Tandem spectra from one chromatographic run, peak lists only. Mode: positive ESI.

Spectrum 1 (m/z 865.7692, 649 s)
(549.4811,3)|(550.4895,4)|(551.5022,6)|(552.4999,11)
(563.4964,12)|(564.4984,18)|(565.5149,33)|(566.5149,56)
(577.5093,41)|(578.5174,68)|(578.5584,5)|(579.5224,6)
(580.5319,11)|(591.5303,49)|(592.5323,100)|(606.5477,14)
(858.7223,3)|(858.7564,20)

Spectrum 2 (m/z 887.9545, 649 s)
(577.5114,4)|(587.5345,35)|(588.5374,74)|(589.5474,49)
(590.5512,100)|(601.5145,11)|(602.5183,25)|(603.5220,5)
(605.5469,10)|(870.7885,38)

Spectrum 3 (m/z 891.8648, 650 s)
(575.4990,14)|(576.5013,23)|(577.5139,14)|(578.5168,25)
(589.5132,17)|(590.5168,35)|(591.5305,54)|(592.5334,100)
(593.5435,18)|(594.5486,37)|(603.5303,32)|(604.5341,66)
(605.5454,6)|(606.5486,12)|(617.5477,22)|(618.5475,50)
(620.5684,5)|(874.7899,7)

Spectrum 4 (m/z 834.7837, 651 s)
(184.0735,4)|(313.2717,3)|(535.5038,22)|(537.5226,100)
(547.4625,4)|(561.5253,88)|(563.5175,7)|(563.5452,16)
(564.6644,3)|(565.5654,9)|(575.4951,33)|(575.5181,5)
(577.5134,17)|(589.5411,10)|(817.7208,6)|(817.7603,12)
(834.7824,75)

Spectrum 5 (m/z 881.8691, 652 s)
(577.5137,14)|(578.5196,51)|(579.5236,100)|(580.5292,96)
(581.5370,67)|(582.5406,49)|(605.5431,15)|(606.5502,44)
(607.5540,84)|(608.5572,74)|(864.7960,3)

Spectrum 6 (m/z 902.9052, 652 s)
(601.5151,14)|(603.5311,100)|(605.5468,14)|(885.7853,5)

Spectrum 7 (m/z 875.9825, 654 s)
(575.4963,54)|(576.5028,100)|(576.5507,5)|(577.5134,40)
(578.5189,64)|(590.5471,5)|(601.5137,39)|(602.5171,86)
(603.5317,15)|(604.5322,27)|(689.6264,4)|(690.6447,45)
(858.7565,26)

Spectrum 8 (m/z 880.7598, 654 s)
(577.5142,27)|(578.5177,81)|(579.5227,100)|(580.5325,64)
(581.5358,64)|(605.5435,23)|(606.5484,78)|(607.5520,92)

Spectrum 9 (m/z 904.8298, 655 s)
(265.2513,6)|(341.3033,3)|(575.4987,12)|(577.5133,21)
(603.5273,90)|(605.5421,100)|(606.5806,3)|(607.1561,7)
(607.5569,33)|(631.5594,27)|(887.7979,14)|(901.9188,6)
(904.8203,57)

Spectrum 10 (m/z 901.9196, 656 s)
(577.6682,3)|(579.5282,18)|(581.2952,3)|(600.5019,4)
(601.5143,48)|(602.5187,100)|(603.5289,28)|(604.5351,50)
(884.7734,20)

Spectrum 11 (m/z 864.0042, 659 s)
(563.5349,54)|(564.5374,100)|(577.5140,9)|(578.5173,14)
(589.5482,27)|(590.5530,60)|(592.5660,3)|(604.5325,8)
(846.7936,20)

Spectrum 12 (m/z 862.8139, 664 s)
(561.5183,15)|(563.5358,93)|(565.5478,76)|(575.4954,15)
(577.5132,11)|(589.5492,65)|(591.5635,11)|(603.5281,17)
(845.7905,18)|(862.8114,100)

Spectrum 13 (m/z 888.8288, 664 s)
(561.5161,4)|(563.5310,3)|(587.5382,11)|(589.5494,100)
(591.5663,91)|(601.5135,13)|(603.5297,16)|(615.5631,7)
(617.5803,9)|(871.8021,28)

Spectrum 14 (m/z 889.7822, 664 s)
(59.0647,3)|(562.5211,5)|(564.5346,6)|(587.5273,7)
(588.5309,13)|(589.5499,67)|(590.5561,98)|(591.5650,56)
(591.9374,4)|(592.5677,100)|(601.5043,6)|(601.5219,8)
(602.5173,13)|(603.5256,5)|(604.5257,17)|(605.5396,8)
(605.5637,3)|(607.5622,8)|(615.5687,3)|(616.5703,14)
(617.5803,6)|(618.5581,4)|(618.5869,6)|(629.5456,4)
(704.6470,5)|(872.7975,39)

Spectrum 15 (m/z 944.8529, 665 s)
(573.4775,4)|(575.4973,2)|(587.5052,1)|(601.5135,18)
(603.5305,1)|(615.5213,1)|(617.5466,3)|(619.5616,1)
(629.5414,2)|(631.5604,2)|(643.5587,1)|(645.5770,19)
(647.5906,22)|(659.5995,1)|(671.5894,2)|(673.6055,4)
(885.7893,1)|(927.8347,4)|(944.8530,100)

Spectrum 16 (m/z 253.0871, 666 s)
(59.0633,34)|(88.9388,4)|(114.9512,3)|(116.9684,79)
(134.9777,6)|(152.9882,3)|(195.0343,100)|(253.0876,13)

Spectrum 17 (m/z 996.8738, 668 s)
(599.4996,9)|(646.5446,3)|(699.6197,10)|(911.7958,100)
(913.7912,3)|(914.8104,23)|(938.8089,17)|(952.7861,11)
(979.8509,6)|(996.8773,61)

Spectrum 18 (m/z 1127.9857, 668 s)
(233.1940,2)|(237.0833,4)|(551.5013,2)|(552.5140,2)
(571.4696,4)|(572.4744,4)|(573.4860,1)|(574.4866,4)
(575.5059,3)|(576.5042,3)|(577.5074,3)|(578.5270,4)
(597.4736,3)|(598.4966,2)|(599.5058,2)|(600.4976,3)
(602.5091,2)|(604.5401,2)|(827.7066,3)|(828.7096,8)
(830.7347,2)|(835.6793,2)|(836.7092,2)|(853.7169,9)
(854.7219,40)|(856.7128,1)|(856.7542,4)|(911.7853,4)
(911.8116,1)|(937.7909,1)|(963.8242,36)|(964.8158,1)
(965.8243,3)|(1110.9669,2)|(1127.9877,100)

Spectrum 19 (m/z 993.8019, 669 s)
(575.5005,3)|(603.5286,7)|(631.5564,7)|(659.5834,14)
(661.6060,8)|(685.6050,5)|(911.7941,100)|(993.7925,54)

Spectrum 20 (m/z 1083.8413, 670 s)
(116.9674,3)|(195.0344,66)|(889.7928,7)|(925.7924,3)
(937.8041,5)|(940.8331,5)|(963.8284,3)|(1023.8090,2)
(1025.6930,2)|(1083.8291,100)

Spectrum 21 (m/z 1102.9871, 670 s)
(521.4593,1)|(523.4583,1)|(547.4678,5)|(549.4819,13)
(551.4970,5)|(573.4829,9)|(575.4971,18)|(577.5137,8)
(601.5062,2)|(603.5300,2)|(803.7026,6)|(805.7186,2)
(829.7205,23)|(831.7322,5)|(857.7519,2)|(908.7657,3)
(938.8046,6)|(1085.9479,5)|(1099.4512,1)|(1102.9810,100)

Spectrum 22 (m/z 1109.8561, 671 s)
(116.9677,3)|(195.0352,82)|(853.6911,4)|(915.8051,4)
(959.8738,3)|(964.8715,3)|(989.8281,7)|(1109.8630,100)

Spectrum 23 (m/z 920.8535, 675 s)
(549.4844,2)|(575.5717,1)|(577.5118,13)|(591.5295,2)
(593.5440,1)|(605.5443,18)|(607.5577,1)|(619.5601,20)
(621.5761,25)|(633.5748,2)|(647.5911,17)|(649.6074,4)
(661.6093,1)|(675.6222,2)|(903.8289,1)|(920.8550,100)

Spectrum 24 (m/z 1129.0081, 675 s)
(551.5015,2)|(573.4846,13)|(575.4995,14)|(577.5157,11)
(599.4991,9)|(601.5167,5)|(603.5284,5)|(829.7194,10)
(831.7378,5)|(837.7279,2)|(855.7322,45)|(857.7509,1)
(1111.9669,2)|(1129.0006,100)

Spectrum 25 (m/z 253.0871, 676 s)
(59.0634,34)|(114.9531,4)|(116.9687,81)|(134.9774,6)
(152.9905,3)|(195.0366,100)|(253.0903,12)

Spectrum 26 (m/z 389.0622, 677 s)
(116.9689,34)|(134.9794,6)|(195.0359,100)|(371.0546,21)
(389.0648,10)

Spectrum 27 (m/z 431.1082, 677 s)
(116.9688,20)|(195.0353,74)|(237.0820,100)|(431.1106,8)

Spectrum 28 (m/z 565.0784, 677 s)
(195.0344,24)|(295.0027,5)|(310.9997,7)|(329.0076,14)
(371.0533,100)|(565.0771,15)

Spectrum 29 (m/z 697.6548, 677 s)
(59.0626,36)|(370.3553,2)|(428.9250,9)|(599.4891,19)
(697.6523,100)

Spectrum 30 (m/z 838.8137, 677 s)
(537.5178,23)|(551.5024,17)|(565.5494,100)|(579.5328,4)
(593.5768,6)|(761.5065,6)|(773.5356,5)|(773.5594,7)
(791.5432,5)|(821.7856,7)|(821.8109,4)

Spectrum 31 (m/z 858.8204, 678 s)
(149.1359,2)|(184.0775,3)|(195.0379,5)|(196.0404,2)
(257.2365,3)|(369.3526,14)|(370.3545,18)|(370.3714,2)
(370.3920,3)|(559.5387,33)|(561.4827,7)|(561.5530,57)
(561.5845,2)|(564.3474,3)|(585.5526,6)|(587.4939,2)
(587.5521,5)|(587.5877,6)|(673.5935,6)|(737.5671,10)
(738.5520,5)|(738.5811,21)|(756.5637,6)|(756.5903,3)
(771.4803,8)|(798.5566,2)|(798.5830,16)|(798.6043,14)
(823.6034,6)|(841.7938,20)|(858.8187,100)

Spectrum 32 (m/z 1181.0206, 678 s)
(261.2203,1)|(577.5176,1)|(599.4970,12)|(601.5099,9)
(603.5294,8)|(605.5464,2)|(629.5457,1)|(863.7434,2)
(879.7524,1)|(881.7518,34)|(883.7671,9)|(907.7761,2)
(909.7988,2)|(951.8085,2)|(1164.0062,3)|(1181.0220,100)

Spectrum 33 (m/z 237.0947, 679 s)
(88.9372,7)|(114.9526,5)|(116.9684,100)|(134.9788,9)
(195.0356,80)

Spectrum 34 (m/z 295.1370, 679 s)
(116.9681,56)|(134.9788,7)|(195.0352,92)|(237.0823,100)
(295.1345,6)

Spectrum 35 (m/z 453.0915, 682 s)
(217.0072,5)|(217.0181,28)|(259.0628,100)|(371.1690,3)
(453.0927,31)

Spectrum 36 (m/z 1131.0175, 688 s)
(547.4785,1)|(549.4883,1)|(551.4979,3)|(573.4873,2)
(575.4968,11)|(577.5128,21)|(579.5265,3)|(601.5145,15)
(603.5331,7)|(605.5501,3)|(829.7195,1)|(829.7433,2)
(831.7417,3)|(857.7574,24)|(885.7776,1)|(930.8973,2)
(936.8383,2)|(936.9434,1)|(954.8572,1)|(966.8348,4)
(969.0745,1)|(1010.7181,1)|(1017.8531,1)|(1070.6821,1)
(1070.7305,2)|(1070.9362,1)|(1113.9965,5)|(1131.0142,100)

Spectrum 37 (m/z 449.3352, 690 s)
(59.0626,90)|(116.9663,16)|(173.0745,7)|(195.0355,47)
(196.0367,24)|(197.0410,13)|(206.9835,9)|(213.1148,8)
(217.0239,9)|(238.9961,46)|(254.9737,8)|(254.9956,12)
(255.0966,22)|(255.1806,7)|(284.9692,9)|(302.9997,15)
(306.9394,20)|(310.9874,11)|(318.9858,32)|(321.0042,21)
(324.9374,8)|(326.8800,20)|(330.9668,9)|(344.8997,10)
(347.0040,13)|(361.0350,28)|(362.9288,8)|(366.9315,13)
(367.1920,8)|(367.2124,9)|(388.9363,34)|(388.9875,22)
(389.0115,10)|(389.0858,21)|(405.0236,8)|(449.3404,100)

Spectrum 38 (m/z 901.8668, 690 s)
(59.0630,4)|(599.4991,4)|(601.5171,49)|(602.5195,100)
(603.5283,28)|(604.5350,54)|(716.6570,5)|(884.7703,20)
(898.8856,3)

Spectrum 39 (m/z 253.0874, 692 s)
(59.0633,39)|(88.9377,4)|(116.9683,71)|(134.9790,6)
(195.0363,100)|(253.0896,12)

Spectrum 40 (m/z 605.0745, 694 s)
(217.0181,100)|(409.7388,3)|(411.0457,76)|(605.0674,10)

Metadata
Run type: pooled QC
Method: positive ion mode
Data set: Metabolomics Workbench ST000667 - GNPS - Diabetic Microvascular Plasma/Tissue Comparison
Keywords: Metabolomics Workbench, ST000667, MS analysis
